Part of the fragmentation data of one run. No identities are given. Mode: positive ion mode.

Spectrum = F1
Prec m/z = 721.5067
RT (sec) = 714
m/z Relative
97.0997 18
101.0746 19
184.0726 33
282.2779 20
319.1896 15
495.2678 23
551.3263 53
552.3288 24
552.4472 15
577.5165 28
578.5176 18
579.5266 22
607.3930 30
608.3844 29
663.4515 27
664.4552 27
685.4343 100
719.5737 21
//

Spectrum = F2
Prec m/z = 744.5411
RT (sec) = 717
m/z Relative
86.0950 13
121.0980 11
223.0959 14
233.0757 13
233.1227 11
251.0902 87
252.0943 14
269.1044 100
270.1072 16
575.3533 14
577.5062 15
684.5079 18
685.4275 30
687.4761 30
688.4672 16
689.5432 11
742.5236 29
744.5366 62
//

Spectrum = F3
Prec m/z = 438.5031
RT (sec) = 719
m/z Relative
90.9725 15
92.1232 13
105.0357 12
109.1020 12
121.0631 15
121.1015 14
137.1410 13
155.0391 14
165.1639 12
193.1954 14
236.0364 12
264.0956 12
279.0181 12
315.1860 14
321.2780 11
345.6633 12
386.1153 14
438.5026 100
//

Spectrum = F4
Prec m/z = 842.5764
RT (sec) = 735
m/z Relative
199.1753 11
209.1409 11
261.1733 11
285.1537 13
289.9672 10
328.1690 15
347.1944 11
365.1814 11
366.7786 12
424.3008 11
434.1679 17
456.1850 11
503.3321 12
512.1963 13
632.5855 10
664.6179 11
782.5587 16
842.5753 100
//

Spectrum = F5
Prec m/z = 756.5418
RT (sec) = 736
m/z Relative
165.1202 10
184.0724 27
241.0554 8
246.1559 11
264.0498 11
269.2563 8
294.2136 8
306.8458 8
320.1470 22
321.1455 10
359.1967 8
378.3073 8
483.2585 8
584.4159 10
627.4912 8
697.5619 9
754.5880 8
756.5390 100
//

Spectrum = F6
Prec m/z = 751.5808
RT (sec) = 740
m/z Relative
184.0851 14
187.8230 14
205.1128 14
274.1449 30
302.1361 18
319.3881 15
320.1499 100
321.1507 21
321.1917 15
338.1588 23
339.1679 16
343.2240 14
450.2845 17
452.2956 14
562.3990 15
577.5108 14
578.5163 15
749.5444 15
//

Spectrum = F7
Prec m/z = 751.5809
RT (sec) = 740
m/z Relative
84.0197 9
133.0881 9
150.0941 11
184.0724 21
260.1611 9
274.1394 10
292.1587 9
302.1431 11
320.1481 100
321.1510 23
338.1581 14
428.2243 9
457.2897 10
577.5156 18
667.6245 9
748.5211 10
748.5634 9
749.5286 16
//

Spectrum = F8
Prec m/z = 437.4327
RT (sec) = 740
m/z Relative
113.0983 75
115.0739 76
147.1185 69
160.1141 88
161.9707 76
175.0812 85
187.1509 100
220.2133 80
228.2167 85
240.2631 68
274.9651 68
298.3538 85
305.2394 71
320.1277 76
347.1649 85
359.2911 70
417.2385 81
435.2144 75
//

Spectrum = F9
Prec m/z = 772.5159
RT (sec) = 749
m/z Relative
152.0830 11
184.1042 11
195.0022 100
196.0041 20
256.1638 15
319.2321 13
363.2242 11
459.4261 10
577.5195 14
578.5266 14
589.4807 11
600.4967 14
605.4657 10
607.2180 12
633.4961 11
651.6048 10
770.4279 10
772.5142 33
//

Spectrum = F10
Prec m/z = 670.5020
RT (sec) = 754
m/z Relative
87.0437 11
124.0894 11
181.0502 11
187.9430 13
192.1135 11
216.1409 16
224.1004 12
259.1631 11
278.1310 15
311.2945 12
315.1996 14
501.4431 12
558.3730 27
559.3740 21
588.5253 11
656.5204 15
667.5216 11
670.4992 100
//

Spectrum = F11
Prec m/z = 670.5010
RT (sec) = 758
m/z Relative
110.0838 5
204.1389 7
222.1345 5
240.1149 5
337.2403 6
365.2418 5
393.0980 5
446.2495 6
499.1261 5
558.3760 28
559.3801 11
575.4669 5
583.5586 5
588.5291 5
662.7889 5
667.4112 9
668.1372 5
670.4993 100
//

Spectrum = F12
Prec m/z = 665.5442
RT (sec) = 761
m/z Relative
121.1153 21
163.0780 19
202.1228 19
204.1380 53
221.0665 16
229.0522 18
232.1310 16
237.2009 17
248.1234 20
250.1498 16
264.2701 31
276.1234 100
277.1194 19
304.2538 19
435.3492 17
558.3705 22
586.5739 15
663.4743 26
//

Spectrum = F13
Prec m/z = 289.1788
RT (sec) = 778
m/z Relative
72.0357 16
83.0586 12
121.0717 11
124.0896 17
136.0878 12
146.0594 21
147.0664 21
166.0970 16
173.0761 10
175.0631 100
176.0660 22
177.0844 11
187.0580 16
188.0705 22
189.0771 18
203.1479 11
287.1856 23
287.2322 19
//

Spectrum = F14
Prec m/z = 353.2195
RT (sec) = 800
m/z Relative
107.0629 8
124.0857 30
131.0595 11
132.0627 6
147.0968 9
148.0868 96
149.0725 11
165.1075 7
184.0726 11
189.0046 7
213.1210 7
215.0901 9
230.1411 100
231.1371 15
243.8039 7
254.1390 10
264.2682 7
281.1267 6
//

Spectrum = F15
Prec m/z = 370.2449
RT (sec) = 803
m/z Relative
107.0612 9
116.9795 16
123.9383 10
124.0862 100
148.0872 10
165.1125 16
201.8408 11
207.1392 10
219.8328 11
220.9660 9
228.0244 11
230.1431 13
231.1309 11
263.0559 11
268.2676 15
271.1613 18
276.9098 10
291.0852 11
//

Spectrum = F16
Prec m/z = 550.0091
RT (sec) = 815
m/z Relative
115.9594 100
117.9581 29
133.9685 16
184.9493 20
250.9475 14
435.8056 16
446.0316 15
458.3571 15
466.9509 17
470.7687 17
474.0912 16
477.7902 16
483.7570 17
492.7567 15
497.9683 14
519.1749 19
520.7386 17
527.9869 16
//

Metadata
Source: Pseudomonas aeruginosa
Instrument: maXis
Treatment: bicarbonate
Strain: PA14
Study: Bicarbonate and Pseudomonas 3D
